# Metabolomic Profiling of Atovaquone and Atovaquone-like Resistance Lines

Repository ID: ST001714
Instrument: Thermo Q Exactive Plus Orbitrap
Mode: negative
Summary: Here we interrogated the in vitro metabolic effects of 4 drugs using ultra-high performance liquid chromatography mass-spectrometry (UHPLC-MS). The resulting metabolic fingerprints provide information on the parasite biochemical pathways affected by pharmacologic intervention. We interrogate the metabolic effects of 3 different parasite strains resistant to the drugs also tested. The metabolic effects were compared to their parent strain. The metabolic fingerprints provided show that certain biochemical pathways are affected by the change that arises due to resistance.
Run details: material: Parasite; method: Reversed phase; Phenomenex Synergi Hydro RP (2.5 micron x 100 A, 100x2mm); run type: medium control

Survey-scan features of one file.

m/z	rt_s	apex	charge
186.038	102	3.7e5	1
148.061	102	3.2e5	-
140.999	102	1.9e5	-
772.096	102	1.1e5	-
391.071	104	1.8e5	-
307.027	104	8.9e4	-
140.999	105	9.2e4	-
797.041	105	8.9e4	-
320.997	107	3.4e5	1
141.034	107	1.6e5	-
295.052	107	1.2e5	-
473.074	107	1.0e5	-
227.101	107	1.0e5	-
551.032	107	6.7e5	1
224.023	107	5.5e5	1
169.048	107	5.0e5	-
633.035	107	3.4e5	1
238.994	107	1.7e5	-
201.025	107	1.3e5	-
209.004	107	1.3e5	-
419.113	107	1.2e5	1
567.006	107	1.2e5	1
373.010	107	9.4e4	-
377.055	107	8.6e4	-
283.028	107	8.4e4	-
156.028	107	8.4e4	-
299.006	108	3.2e5	1
309.068	108	2.6e5	1
141.034	108	1.7e5	-
251.051	108	1.3e5	-
146.065	108	1.1e5	-
403.000	108	2.8e5	1
337.111	108	2.1e5	1
715.038	108	2.0e5	-
291.007	108	1.5e5	1
485.003	108	1.5e5	-
463.012	108	1.3e5	1
158.939	110	3.0e5	-
127.001	110	4.3e5	-
130.087	110	2.0e5	-
381.009	110	1.8e5	1
141.000	110	1.2e5	-
198.931	110	1.2e5	-
141.033	110	1.2e5	-
268.041	110	8.5e4	-
217.003	111	6.5e5	1
232.975	111	1.6e5	-
116.972	111	1.1e5	-
130.944	112	1.5e5	-
640.062	112	1.3e5	-
141.034	112	1.1e5	-
141.000	112	1.1e5	-
722.065	112	8.4e4	-
476.056	113	4.8e5	1
558.059	113	2.5e5	1
115.921	113	1.7e5	-
369.108	113	8.6e4	-
146.046	113	3.1e5	-
565.086	113	2.6e5	1
287.104	113	2.2e5	-
166.051	113	2.2e5	-
100.040	113	1.5e5	-
647.089	113	1.5e5	-
736.119	113	9.4e4	1
328.024	113	9.2e4	-
410.027	113	9.2e4	-
729.092	113	8.7e4	-
483.082	114	5.7e5	1
654.115	114	2.0e5	-
403.075	114	1.3e5	-
316.095	114	4.5e5	1
572.112	114	4.2e5	-
151.042	114	1.8e5	-
289.084	114	1.3e5	-
344.137	115	1.8e5	1
743.145	115	1.6e5	-
148.027	115	1.1e5	-
328.107	115	3.3e5	1
302.079	115	2.2e5	-
104.035	115	1.9e5	-
148.059	115	1.5e5	-
320.076	115	1.3e5	-
487.127	115	1.2e5	-
169.063	115	9.3e4	-
206.002	116	2.6e5	-
305.129	116	1.7e5	-
327.111	116	1.6e5	-
648.109	116	1.4e5	1
288.038	116	9.7e4	-
377.035	116	8.7e4	-
166.051	117	3.9e5	1
506.083	117	1.3e5	1
122.061	117	1.3e5	-
268.002	117	9.7e4	-
149.041	117	3.8e5	1
335.051	117	3.2e5	1
100.040	117	2.7e5	-
138.056	117	2.3e5	1
275.068	117	2.2e5	1
246.020	117	2.2e5	1
240.091	117	1.9e5	1
269.117	117	1.7e5	-
322.155	117	1.7e5	1
402.083	117	1.6e5	-
338.144	117	1.5e5	-
306.033	117	1.3e5	-
311.128	117	1.1e5	-
147.788	117	1.0e5	-
207.999	117	8.7e4	-
573.116	117	8.6e4	-
287.961	118	2.9e5	1
88.048	118	2.2e5	-
148.026	119	1.4e5	-
339.099	120	2.0e5	1
565.086	121	2.2e5	1
216.031	121	1.9e5	-
313.053	121	1.9e5	1
647.089	121	1.5e5	1
250.069	122	5.3e5	1
558.059	122	2.0e5	1
314.046	122	9.6e4	-
476.056	123	4.2e5	1
640.062	123	1.1e5	1
140.999	124	1.1e5	-
200.054	125	8.7e4	-
196.059	125	8.7e4	-
169.048	125	4.4e5	1
198.075	125	2.4e5	1
141.034	125	1.3e5	-
227.065	126	3.2e5	1
255.107	126	2.2e5	1
213.049	126	1.7e5	-
141.005	126	1.2e5	-
177.028	127	1.1e5	-
337.111	127	1.0e5	-
551.032	128	3.0e5	-
403.000	128	1.2e5	1
469.029	129	5.4e5	-
224.023	129	3.6e5	1
320.997	129	2.2e5	1
633.035	129	1.4e5	-
309.068	129	1.4e5	-
463.012	129	1.0e5	-
280.934	129	8.9e4	-
373.010	129	8.4e4	-
186.038	130	1.5e5	-
291.007	130	1.3e5	-
116.972	130	1.3e5	-
127.001	131	4.4e5	-
299.006	131	3.9e5	-
381.009	131	2.1e5	1
198.931	131	1.8e5	-
178.973	131	1.3e5	-
141.034	131	1.0e5	-
251.051	131	9.4e4	-
207.967	132	1.6e5	-
209.004	132	1.3e5	-
238.994	132	1.3e5	-
228.049	132	1.3e5	-
141.000	132	1.1e5	-
234.976	132	1.8e5	1
291.989	132	1.5e5	-
201.025	132	1.4e5	-
155.002	133	4.9e5	-
249.978	133	4.3e5	-
232.975	133	2.6e5	-
263.994	133	1.1e5	-
162.077	133	5.3e5	-
148.061	133	3.4e5	1
129.092	133	1.6e5	-
141.035	133	1.0e5	-
263.012	135	6.3e5	1
345.015	135	3.8e5	-
220.913	135	9.7e4	-
250.031	136	1.2e5	-
427.018	136	1.1e5	-
157.012	136	1.0e5	-
314.978	136	8.9e4	-
256.995	136	8.6e4	-
99.006	136	5.1e5	1
246.981	136	3.1e5	-
96.970	136	2.8e5	-
328.984	136	1.9e5	-
222.098	136	1.7e5	-
113.022	136	1.7e5	-
410.987	136	1.3e5	-
168.028	136	1.2e5	-
204.970	136	1.1e5	-
176.983	137	1.3e5	-
159.939	137	1.1e5	-
142.996	137	1.0e5	-
130.944	138	3.1e5	-
143.046	138	2.4e5	-
174.992	138	1.1e5	-
225.049	138	1.1e5	-
115.921	138	3.6e5	-
94.980	138	1.3e5	-
173.072	138	1.0e5	-
191.073	138	1.0e5	-
334.086	139	1.9e5	-
